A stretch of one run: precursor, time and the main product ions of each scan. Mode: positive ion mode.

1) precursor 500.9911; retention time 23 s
104.992 <21>
172.980 <9>
186.996 <66>
254.982 <44>
255.056 <6>
268.999 <96>
322.908 <10>
336.995 <9>
350.996 <14>
404.925 <5>
418.989 <52>
419.053 <5>
433.004 <27>
500.989 <100>

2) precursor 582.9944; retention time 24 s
104.996 <8>
186.995 <35>
254.977 <27>
268.997 <100>
337.071 <4>
351.003 <10>
418.990 <36>
433.003 <32>
433.019 <15>
478.982 <4>
500.985 <40>
515.010 <12>
522.999 <6>
583.000 <77>

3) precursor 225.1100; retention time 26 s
73.067 <17>
74.071 <10>
124.025 <6>
131.106 <7>
132.109 <7>
142.939 <7>
164.920 <5>
164.998 <5>
184.084 <6>
197.096 <7>
207.139 <6>
207.155 <7>
208.161 <57>
225.109 <100>

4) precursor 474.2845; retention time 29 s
88.077 <22>
88.113 <100>
105.071 <3>
387.180 <10>

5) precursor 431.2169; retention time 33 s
88.114 <4>
105.067 <8>
106.072 <5>
133.060 <4>
348.979 <2>
348.998 <2>
414.171 <13>
414.206 <7>
431.222 <100>

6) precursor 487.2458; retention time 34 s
59.065 <4>
83.087 <8>
100.113 <100>
101.072 <10>
101.111 <82>
105.071 <10>
106.076 <4>
387.180 <9>
388.185 <29>
425.130 <5>

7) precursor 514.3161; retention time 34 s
55.058 <1>
83.087 <1>
100.113 <16>
119.086 <7>
135.080 <1>
281.140 <1>
415.209 <13>
514.317 <100>

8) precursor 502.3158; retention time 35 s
88.076 <28>
88.113 <100>
119.085 <12>
135.081 <3>
281.139 <2>
415.212 <23>

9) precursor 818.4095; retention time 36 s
119.086 <10>
135.080 <3>
281.138 <5>
387.181 <27>
404.207 <15>
415.212 <100>
432.239 <55>
818.409 <34>

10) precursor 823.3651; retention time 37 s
409.162 <29>
437.194 <100>
823.366 <34>

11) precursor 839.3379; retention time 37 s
409.156 <3>
425.137 <26>
453.168 <100>
839.339 <20>

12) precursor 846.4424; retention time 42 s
119.086 <9>
135.081 <2>
281.138 <5>
415.212 <100>
432.238 <50>
846.443 <32>

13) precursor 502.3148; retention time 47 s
70.067 <1>
88.077 <11>
88.113 <32>
119.086 <6>
135.079 <1>
281.145 <2>
396.826 <1>
397.202 <1>
415.212 <18>
457.222 <2>
467.399 <1>
485.214 <1>
485.349 <3>
502.314 <100>

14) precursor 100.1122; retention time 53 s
53.044 <4>
55.058 <100>
83.087 <78>
100.114 <93>

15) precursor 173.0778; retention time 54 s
69.966 <8>
71.939 <2>
109.064 <6>
113.948 <41>
154.977 <41>
173.078 <100>

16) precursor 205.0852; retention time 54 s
84.995 <18>
118.093 <21>
145.049 <92>
170.117 <25>
170.971 <100>

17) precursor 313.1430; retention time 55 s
91.055 <93>
98.984 <3>
121.023 <4>
149.022 <100>
170.081 <6>
185.094 <4>
205.087 <37>
239.070 <11>
271.948 <7>
295.224 <3>
296.190 <3>
313.145 <73>

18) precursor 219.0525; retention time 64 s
54.989 <6>
98.976 <100>
99.980 <3>
120.091 <4>
129.068 <5>
158.995 <29>
159.011 <7>
159.028 <16>
159.039 <2>
160.000 <3>
177.980 <4>
202.109 <4>
203.145 <9>

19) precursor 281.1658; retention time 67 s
57.073 <7>
113.061 <3>
121.029 <6>
149.022 <58>
150.025 <100>
151.027 <94>
158.999 <6>
198.118 <6>
203.059 <3>
206.086 <7>
207.095 <16>
225.108 <3>
239.156 <6>
281.167 <66>

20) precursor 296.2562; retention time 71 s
57.073 <3>
121.029 <3>
149.023 <100>
205.086 <13>
279.159 <27>
296.256 <10>

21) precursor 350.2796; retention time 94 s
83.086 <4>
88.113 <2>
100.113 <6>
126.091 <1>
143.118 <2>
225.196 <17>
268.203 <2>
297.918 <1>
315.179 <1>
332.999 <4>
333.193 <1>
333.232 <2>
333.291 <3>
350.280 <100>

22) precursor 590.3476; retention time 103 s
88.079 <1>
88.113 <24>
486.203 <1>
493.414 <2>
503.246 <3>
510.435 <5>
528.212 <1>
530.181 <5>
573.399 <1>
590.346 <100>

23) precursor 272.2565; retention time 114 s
86.062 <3>
88.113 <2>
100.077 <5>
219.211 <4>
237.186 <4>
237.219 <5>
254.212 <4>
254.247 <100>
255.130 <4>
255.159 <3>
255.194 <4>
255.231 <15>
272.258 <86>

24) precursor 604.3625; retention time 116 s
88.078 <2>
88.113 <21>
451.212 <5>
473.255 <13>
517.252 <5>
532.332 <9>
533.343 <7>
544.318 <2>
563.278 <5>
563.299 <2>
574.781 <2>
587.335 <2>
590.294 <2>
604.363 <100>

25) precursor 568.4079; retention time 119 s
104.107 <3>
184.073 <14>
492.345 <7>
510.355 <100>
568.407 <15>

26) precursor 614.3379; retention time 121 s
104.107 <4>
327.293 <2>
429.232 <3>
451.218 <24>
473.263 <35>
510.344 <2>
511.358 <3>
516.368 <2>
532.335 <100>
554.314 <16>
614.336 <98>

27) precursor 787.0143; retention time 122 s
473.263 <24>
532.337 <100>
533.339 <8>
787.010 <24>

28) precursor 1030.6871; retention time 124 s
104.109 <1>
184.075 <1>
473.266 <1>
510.354 <7>
524.371 <1>
532.334 <6>
533.341 <1>
776.011 <1>
776.514 <1>
1019.698 <23>
1020.666 <1>
1020.700 <3>
1020.734 <1>
1030.680 <100>

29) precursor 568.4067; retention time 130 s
104.107 <3>
184.073 <49>
492.338 <9>
510.354 <100>
568.412 <23>

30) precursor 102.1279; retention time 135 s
58.069 <9>
60.048 <65>
60.084 <15>
72.082 <2>
74.099 <6>
102.129 <100>

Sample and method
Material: lipid standards
Run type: standard
Method: positive mode
Data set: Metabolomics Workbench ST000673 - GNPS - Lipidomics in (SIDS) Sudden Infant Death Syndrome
